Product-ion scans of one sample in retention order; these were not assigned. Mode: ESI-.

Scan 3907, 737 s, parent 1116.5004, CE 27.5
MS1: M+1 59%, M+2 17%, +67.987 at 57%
1024.0663 | 163
932.8258 | 188
793.1307 | 175
790.6840 | 181
776.5612 | 367
765.2614 | 189
720.2668 | 206
466.3255 | 219
327.2336 | 444
283.2443 | 226
112.9873 | 1000
110.9334 | 143
91.9770 | 709

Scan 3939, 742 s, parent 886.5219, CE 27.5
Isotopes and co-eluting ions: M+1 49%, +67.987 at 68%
750.5435 | 243
464.3149 | 173
446.3060 | 103
416.7274 | 59
401.3380 | 54
383.9573 | 53
303.2333 | 1000
162.9116 | 54
112.9870 | 67
91.9770 | 242

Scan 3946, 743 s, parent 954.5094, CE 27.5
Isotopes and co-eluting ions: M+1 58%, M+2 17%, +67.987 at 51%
750.5438 | 284
605.8488 | 99
580.6127 | 103
464.3148 | 203
303.2337 | 1000
267.9301 | 77
249.7968 | 93
234.2448 | 75
112.9875 | 174
91.9761 | 372
70.9769 | 73

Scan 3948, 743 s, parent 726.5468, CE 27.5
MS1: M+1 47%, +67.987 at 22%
359.8863 | 84
314.8238 | 82
281.2488 | 1000
279.2353 | 106
91.9797 | 121
91.9733 | 306

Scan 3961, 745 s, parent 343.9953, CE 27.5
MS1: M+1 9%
343.9966 | 791
300.0049 | 1000
256.0147 | 606
116.1262 | 252
106.8540 | 249
103.9218 | 290
91.9741 | 412

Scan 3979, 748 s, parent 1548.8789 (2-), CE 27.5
1502.8654 | 39
1481.8851 | 73
1480.8906 | 1000
1436.9062 | 28
1173.8000 | 216
970.7113 | 56
328.0645 | 150
306.0835 | 224

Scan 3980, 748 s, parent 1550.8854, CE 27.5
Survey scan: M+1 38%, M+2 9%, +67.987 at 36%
1483.9044 | 141
1482.9072 | 1000
1481.9012 | 366
1175.8142 | 271
713.3738 | 136
459.5701 | 108
329.0717 | 97
328.0653 | 320
308.0905 | 101
306.0824 | 612
303.2334 | 158
262.0927 | 96
219.0709 | 79
123.2832 | 67

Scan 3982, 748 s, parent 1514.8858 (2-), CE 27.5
2678.6213 | 87
2099.4353 | 101
1502.8707 | 77
1482.8997 | 118
1481.8909 | 690
1480.8909 | 1000
1273.3884 | 73
1173.8059 | 224
869.4325 | 79
716.2874 | 70
634.6250 | 69
328.0648 | 154
306.0835 | 324
293.7606 | 57

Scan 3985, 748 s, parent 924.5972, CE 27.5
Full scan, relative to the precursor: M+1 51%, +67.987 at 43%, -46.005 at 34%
888.4578 | 231
644.9749 | 204
309.0658 | 184
163.9833 | 158
112.9872 | 1000
91.9756 | 880

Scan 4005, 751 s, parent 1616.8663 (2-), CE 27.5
2732.2800 | 77
1909.8633 | 79
1480.8914 | 1000
1390.0465 | 78
1173.8063 | 249
970.7245 | 81
328.0663 | 108
306.0845 | 281
232.5857 | 52

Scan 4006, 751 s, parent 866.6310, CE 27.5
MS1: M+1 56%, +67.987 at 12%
840.9527 | 186
790.1867 | 245
659.9062 | 194
552.5286 | 192
494.3600 | 235
471.8426 | 202
329.2491 | 1000
303.2333 | 353
281.0909 | 175
173.8206 | 182
147.1571 | 174
112.8941 | 165
91.9791 | 293
91.9729 | 736

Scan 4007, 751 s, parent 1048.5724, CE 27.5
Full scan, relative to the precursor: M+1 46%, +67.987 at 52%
1021.5693 | 148
928.8732 | 125
915.4147 | 139
573.2511 | 134
407.3211 | 129
367.4464 | 130
329.2511 | 168
289.3050 | 119
261.8102 | 129
190.7912 | 118
161.0789 | 110
112.9873 | 1000
110.9521 | 107
91.9756 | 466

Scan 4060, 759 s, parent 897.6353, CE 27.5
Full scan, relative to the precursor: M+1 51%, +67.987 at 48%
769.6232 | 140
565.0864 | 102
347.1091 | 109
190.0217 | 97
158.7992 | 130
134.9974 | 98
133.1263 | 90
129.9334 | 90
112.9873 | 1000
91.9778 | 290
91.0815 | 108
66.9383 | 84

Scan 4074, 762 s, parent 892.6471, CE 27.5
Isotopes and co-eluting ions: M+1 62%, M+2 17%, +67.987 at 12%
566.9388 | 119
563.9111 | 119
546.3969 | 201
532.8807 | 128
310.8187 | 117
303.2334 | 1000
142.0622 | 112
122.1498 | 105
110.9541 | 98
91.9774 | 409
81.9687 | 112

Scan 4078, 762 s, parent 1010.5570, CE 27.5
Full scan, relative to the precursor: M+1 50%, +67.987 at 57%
567.1630 | 106
563.5454 | 94
261.9637 | 92
247.2038 | 88
112.9871 | 1000
96.0368 | 79
91.9749 | 492

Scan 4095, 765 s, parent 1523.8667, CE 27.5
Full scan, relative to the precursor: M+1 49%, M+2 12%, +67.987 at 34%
1455.8776 | 1000
1454.8787 | 210
1230.4606 | 106
1148.7771 | 202
965.8981 | 99
578.0118 | 114
424.6764 | 109
328.0656 | 391
307.0880 | 166
306.0837 | 910
204.8529 | 101
174.7811 | 97
158.0472 | 209
113.0264 | 103

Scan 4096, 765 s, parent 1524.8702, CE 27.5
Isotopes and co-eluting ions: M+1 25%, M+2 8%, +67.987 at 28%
1456.8711 | 1000
1455.8552 | 332
397.3767 | 237
328.0642 | 233
306.0837 | 656
217.3431 | 206
178.9614 | 206
175.6646 | 259
169.2510 | 214
119.0366 | 195
114.0295 | 192

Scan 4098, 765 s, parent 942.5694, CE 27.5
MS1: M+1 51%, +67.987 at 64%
517.9178 | 62
248.2304 | 77
155.8220 | 77
112.9872 | 1000
91.9783 | 95
91.9725 | 110

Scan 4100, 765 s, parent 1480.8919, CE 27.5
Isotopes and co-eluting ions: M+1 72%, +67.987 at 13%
1480.8995 | 828
1237.2380 | 502
1103.0233 | 562
820.1859 | 479
626.7207 | 460
306.0823 | 1000
281.7104 | 532
182.1982 | 477
178.9647 | 413

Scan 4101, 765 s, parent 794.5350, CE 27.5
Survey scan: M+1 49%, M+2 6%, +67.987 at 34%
726.5494 | 47
592.0523 | 35
582.5131 | 32
512.8865 | 43
464.3138 | 62
410.3341 | 39
331.2640 | 51
305.3519 | 39
288.8096 | 37
283.2657 | 54
279.2331 | 1000
225.8592 | 42
91.9742 | 153

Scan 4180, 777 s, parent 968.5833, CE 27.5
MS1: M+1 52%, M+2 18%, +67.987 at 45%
774.0842 | 28
377.7340 | 21
316.3345 | 25
127.8734 | 21
112.9872 | 1000
91.9773 | 160

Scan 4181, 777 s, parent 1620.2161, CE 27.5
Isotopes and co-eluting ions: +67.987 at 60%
1448.0546 | 66
1208.2476 | 49
959.1927 | 49
911.1480 | 54
819.1320 | 45
773.5894 | 263
772.5860 | 233
307.1886 | 42
284.2681 | 55
283.2644 | 310
282.2519 | 251
281.2779 | 68
281.2488 | 1000
174.1440 | 36

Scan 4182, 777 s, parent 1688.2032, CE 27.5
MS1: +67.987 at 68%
529.1694 | 653
281.9356 | 512
281.2504 | 1000
196.9803 | 483
140.4907 | 392
117.6525 | 341

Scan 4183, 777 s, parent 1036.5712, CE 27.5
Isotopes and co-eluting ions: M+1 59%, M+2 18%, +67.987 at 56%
899.4628 | 42
627.6489 | 40
474.2633 | 38
426.0070 | 37
180.9754 | 56
117.0542 | 39
117.0460 | 44
112.9871 | 1000
91.9772 | 286

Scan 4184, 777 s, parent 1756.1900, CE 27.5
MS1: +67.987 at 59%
714.7833 | 1000
357.0649 | 799
350.6119 | 790
221.4444 | 707
163.4997 | 594
154.3657 | 618
152.3005 | 528
149.4225 | 561
138.5112 | 542
135.1959 | 554

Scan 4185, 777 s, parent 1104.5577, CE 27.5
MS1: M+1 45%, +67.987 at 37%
877.2820 | 115
518.0746 | 92
289.7000 | 85
199.8545 | 73
180.9741 | 184
112.9872 | 1000
91.9726 | 191

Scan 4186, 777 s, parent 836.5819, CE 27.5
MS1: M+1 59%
829.7418 | 124
557.0171 | 97
404.8482 | 131
392.6653 | 116
368.7295 | 110
331.2651 | 1000
301.2153 | 111
284.2679 | 144
283.2564 | 215
282.2528 | 335
281.2492 | 249
193.0842 | 99
108.9120 | 102
91.9760 | 188

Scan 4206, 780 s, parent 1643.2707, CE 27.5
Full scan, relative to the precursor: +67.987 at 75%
796.6431 | 726
795.6406 | 1000
673.0411 | 62
457.3439 | 62
432.2014 | 53
281.4979 | 50
281.2487 | 144
171.1503 | 42
168.0439 | 146
149.1242 | 40
142.6147 | 37

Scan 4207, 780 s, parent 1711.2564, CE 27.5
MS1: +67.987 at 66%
795.6407 | 1000
540.3102 | 170
529.3311 | 136
483.3029 | 134
368.4939 | 153
340.7881 | 134
327.9734 | 124
255.2506 | 124
199.9346 | 119
159.4334 | 98
158.3939 | 97
149.8492 | 95
136.0136 | 109
133.7506 | 98

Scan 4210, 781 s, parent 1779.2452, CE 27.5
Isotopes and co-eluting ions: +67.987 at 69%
1714.0409 | 544
1280.6459 | 515
952.9324 | 454
931.2386 | 451
795.6358 | 1000
485.1624 | 393
286.1105 | 332
141.3947 | 253

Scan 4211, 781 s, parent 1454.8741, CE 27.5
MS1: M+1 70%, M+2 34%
1454.8702 | 879
815.8537 | 579
809.5230 | 564
768.5065 | 531
316.7870 | 479
306.0825 | 1000
182.9217 | 629
171.2187 | 504

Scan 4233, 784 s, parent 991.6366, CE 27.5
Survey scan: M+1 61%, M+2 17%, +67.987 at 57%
795.6376 | 185
461.4691 | 34
336.9730 | 38
112.9871 | 1000
91.9787 | 87
91.9725 | 145

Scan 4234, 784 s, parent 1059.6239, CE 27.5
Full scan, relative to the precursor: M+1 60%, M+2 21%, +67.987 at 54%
560.2749 | 55
550.9236 | 55
180.9743 | 72
112.9872 | 1000
91.9748 | 183

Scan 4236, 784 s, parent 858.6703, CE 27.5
798.6479 | 1000
770.2834 | 125
506.7791 | 110
335.2958 | 119
309.2812 | 548
307.2659 | 372
283.2660 | 159
281.2482 | 986
279.2339 | 249
170.0484 | 156
168.0439 | 482
143.8407 | 111
91.9738 | 341
78.9596 | 131

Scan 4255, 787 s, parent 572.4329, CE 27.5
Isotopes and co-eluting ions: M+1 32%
572.4321 | 1000
534.4286 | 39
337.6841 | 36
278.9924 | 38
233.1552 | 67
210.9974 | 35
199.0611 | 35
91.9794 | 55
91.9741 | 142

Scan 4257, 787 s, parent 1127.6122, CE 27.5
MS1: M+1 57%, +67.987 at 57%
902.5203 | 150
333.0685 | 94
248.9616 | 209
180.9734 | 128
112.9872 | 1000
91.9751 | 385

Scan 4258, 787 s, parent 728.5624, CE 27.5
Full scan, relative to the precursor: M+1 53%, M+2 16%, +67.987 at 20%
466.3324 | 61
398.6811 | 36
279.2330 | 1000
219.2807 | 35
187.0091 | 38
186.9850 | 30
118.9749 | 29
91.9746 | 66

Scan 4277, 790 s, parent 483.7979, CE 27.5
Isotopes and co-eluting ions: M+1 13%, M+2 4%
453.4326 | 662
405.5997 | 757
137.9546 | 650
91.9771 | 1000
79.5671 | 584
74.3941 | 620
71.8510 | 703
67.2839 | 570
64.2042 | 591
58.5359 | 529
50.3191 | 508

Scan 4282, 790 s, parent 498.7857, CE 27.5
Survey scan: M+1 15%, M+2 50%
395.0382 | 560
216.7875 | 596
132.7723 | 637
92.8499 | 557
91.9753 | 1000
52.7574 | 497

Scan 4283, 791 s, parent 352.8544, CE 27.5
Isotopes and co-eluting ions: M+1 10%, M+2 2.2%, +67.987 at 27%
240.1295 | 510
198.5775 | 433
189.4042 | 423
136.6142 | 492
128.8783 | 419
126.4956 | 368
91.9751 | 1000
84.8265 | 361
52.2218 | 376

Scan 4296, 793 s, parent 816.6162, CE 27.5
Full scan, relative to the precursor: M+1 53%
775.5652 | 151
503.5705 | 135
329.6860 | 162
279.2321 | 1000
242.8993 | 149
186.9049 | 122
161.9510 | 130
104.8884 | 126
91.9777 | 428
91.9714 | 212
65.9368 | 112

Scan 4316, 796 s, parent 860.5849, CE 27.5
800.6107 | 160
784.5187 | 153
531.7301 | 143
481.0528 | 132
327.2341 | 473
309.2709 | 209
308.2689 | 937
307.2646 | 1000
284.2661 | 227
283.2685 | 203
283.2433 | 398
282.2477 | 130
229.1949 | 161
91.9745 | 544

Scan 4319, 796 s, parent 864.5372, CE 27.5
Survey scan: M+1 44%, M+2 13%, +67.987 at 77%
728.5649 | 279
594.4812 | 79
466.3317 | 80
370.4062 | 72
279.2334 | 1000
153.0185 | 72
91.9785 | 145
91.9731 | 170
66.9622 | 61

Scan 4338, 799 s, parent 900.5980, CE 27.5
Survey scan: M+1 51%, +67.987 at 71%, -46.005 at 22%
492.7988 | 99
318.5344 | 92
252.4443 | 93
248.7043 | 72
175.3738 | 86
112.9872 | 1000
98.7968 | 72
91.9765 | 298
77.6366 | 71
73.4591 | 71
63.2467 | 73

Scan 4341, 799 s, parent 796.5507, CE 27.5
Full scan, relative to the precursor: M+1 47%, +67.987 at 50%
728.5588 | 87
683.8481 | 33
466.3296 | 61
279.2332 | 1000
265.9432 | 35
168.0446 | 54
91.9742 | 149

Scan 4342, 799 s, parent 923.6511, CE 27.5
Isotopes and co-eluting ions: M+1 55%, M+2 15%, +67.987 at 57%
795.6361 | 242
764.6848 | 83
268.8217 | 84
112.9871 | 1000
91.9785 | 235
91.9724 | 170

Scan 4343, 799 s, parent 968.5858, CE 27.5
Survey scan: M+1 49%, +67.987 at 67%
592.2220 | 106
543.7456 | 82
182.9812 | 79
112.9871 | 1000
91.9774 | 348
76.9227 | 73

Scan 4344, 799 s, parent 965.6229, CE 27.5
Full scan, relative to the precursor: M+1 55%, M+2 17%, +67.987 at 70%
769.6268 | 186
710.8152 | 82
617.9199 | 69
607.3187 | 76
431.2314 | 69
113.1023 | 54
112.9872 | 1000
91.9746 | 390

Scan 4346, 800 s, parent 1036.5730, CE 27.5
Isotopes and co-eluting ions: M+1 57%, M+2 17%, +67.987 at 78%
256.0342 | 151
247.2145 | 113
190.1870 | 106
112.9871 | 1000
99.9503 | 106
91.9776 | 194

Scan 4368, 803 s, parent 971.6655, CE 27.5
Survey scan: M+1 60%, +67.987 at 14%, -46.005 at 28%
947.0511 | 222
740.2422 | 235
698.0942 | 230
649.5906 | 206
610.9803 | 233
451.6975 | 203
404.1411 | 250
334.1744 | 214
181.8944 | 218
115.0378 | 210
113.0255 | 410
91.9760 | 1000
70.9483 | 168

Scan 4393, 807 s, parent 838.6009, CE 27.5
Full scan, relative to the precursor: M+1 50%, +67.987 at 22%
524.3395 | 74
331.2647 | 1000
282.7115 | 58
207.8767 | 64
184.1844 | 54
161.9005 | 57
91.9782 | 103
91.9723 | 129
73.0359 | 53

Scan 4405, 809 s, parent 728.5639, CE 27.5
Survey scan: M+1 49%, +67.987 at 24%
623.8062 | 78
499.6667 | 79
469.7757 | 71
279.2331 | 1000
91.9771 | 198
52.9322 | 66

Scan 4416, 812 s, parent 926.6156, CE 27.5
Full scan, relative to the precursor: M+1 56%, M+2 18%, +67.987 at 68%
538.1914 | 137
516.8275 | 132
513.3989 | 130
510.9261 | 129
202.8082 | 118
167.0187 | 131
156.1623 | 127
142.0655 | 147
112.9871 | 1000
91.9756 | 529
82.0096 | 121

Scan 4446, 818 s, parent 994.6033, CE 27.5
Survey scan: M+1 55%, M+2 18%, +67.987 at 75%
625.9049 | 80
181.9338 | 85
115.0796 | 67
112.9871 | 1000
104.9071 | 70
91.9784 | 238
91.9719 | 214
77.0598 | 68

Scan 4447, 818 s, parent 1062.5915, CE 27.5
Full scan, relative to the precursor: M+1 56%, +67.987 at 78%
625.0133 | 98
318.6407 | 83
112.9872 | 1000
91.9765 | 454
83.5484 | 86

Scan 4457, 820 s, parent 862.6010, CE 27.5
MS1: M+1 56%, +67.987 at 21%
552.3677 | 254
433.3087 | 212
327.2324 | 1000
303.2339 | 236
283.2432 | 688
229.1976 | 160
190.2268 | 153
91.9744 | 571
89.9914 | 126

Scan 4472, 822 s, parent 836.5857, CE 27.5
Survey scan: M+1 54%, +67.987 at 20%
680.1528 | 72
624.3114 | 79
498.8424 | 67
303.2331 | 1000
259.2449 | 81
91.9782 | 124
91.9722 | 138

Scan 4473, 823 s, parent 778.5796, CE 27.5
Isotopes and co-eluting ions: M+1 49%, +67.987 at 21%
558.0683 | 203
466.3286 | 226
329.2487 | 1000
285.2594 | 252
277.0735 | 182
148.0875 | 165
106.0310 | 151
91.9785 | 343
91.9728 | 468

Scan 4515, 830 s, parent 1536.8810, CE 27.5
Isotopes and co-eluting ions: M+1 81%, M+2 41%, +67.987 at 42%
1468.8917 | 1000
1348.2614 | 87
1161.7881 | 212
476.7278 | 69
390.6732 | 63
328.0656 | 324
306.0837 | 508
248.3947 | 62
219.1232 | 70
218.0670 | 71
158.0467 | 89
153.7151 | 65
133.3978 | 61
110.8349 | 63

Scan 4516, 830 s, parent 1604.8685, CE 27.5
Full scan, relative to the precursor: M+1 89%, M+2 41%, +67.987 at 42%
1468.8903 | 1000
1161.8058 | 313
962.8065 | 134
922.6959 | 141
887.0590 | 139
646.2485 | 164
401.3912 | 119
328.0658 | 197
306.0834 | 472
274.7669 | 102
222.8580 | 92

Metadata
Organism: Mus musculus
Instrument: Thermo Q Exactive Orbitrap
Medium: control diet
Treatment: vehicle
Material: blood plasma
This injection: diet: ctrl; sample source: Plasma
Data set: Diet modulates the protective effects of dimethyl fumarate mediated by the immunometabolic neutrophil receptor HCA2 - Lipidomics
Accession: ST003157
